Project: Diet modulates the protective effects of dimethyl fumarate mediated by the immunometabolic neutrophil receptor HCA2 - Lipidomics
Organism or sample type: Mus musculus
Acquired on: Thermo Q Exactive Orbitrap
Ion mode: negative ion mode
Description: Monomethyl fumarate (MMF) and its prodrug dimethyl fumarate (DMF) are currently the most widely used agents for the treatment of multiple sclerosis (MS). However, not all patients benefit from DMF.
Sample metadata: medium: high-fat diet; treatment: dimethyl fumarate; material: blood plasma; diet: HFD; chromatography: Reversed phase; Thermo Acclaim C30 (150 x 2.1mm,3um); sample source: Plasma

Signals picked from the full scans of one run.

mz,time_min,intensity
791.5128,7.62,6.2e4
836.5443,7.67,6.3e5
361.1627,7.67,4.7e5
1624.0732,7.67,3.0e5
795.5184,7.67,2.7e5
1692.0641,7.67,2.5e5
1878.0543,7.67,2.4e5
844.5695,7.67,2.2e5
1698.0899,7.67,1.6e5
700.5363,7.67,1.5e5
581.4542,7.67,1.4e5
1083.4506,7.67,1.2e5
555.4411,7.67,9.8e4
1822.0266,7.67,9.5e4
1122.5086,7.71,5.3e5
840.5304,7.71,4.4e5
1556.0873,7.71,4.0e5
1810.0686,7.71,4.0e5
894.5851,7.71,3.8e5
867.5489,7.71,3.5e5
1190.4955,7.71,2.9e5
2549.6236,7.71,2.5e5
908.5167,7.71,2.3e5
1630.1015,7.71,2.2e5
1648.0786,7.71,1.6e5
1000.5490,7.71,1.6e5
2498.6053,7.71,1.6e5
1947.0400,7.71,1.5e5
976.5045,7.71,1.4e5
745.5013,7.71,1.4e5
1889.0114,7.71,1.3e5
747.5628,7.71,1.2e5
1784.0533,7.71,1.1e5
807.5027,7.71,8.9e4
796.5135,7.77,5.7e5
850.6454,7.77,5.3e5
1448.8236,7.77,4.5e5
996.4899,7.77,4.1e5
1064.4779,7.77,3.5e5
1929.0692,7.77,3.2e5
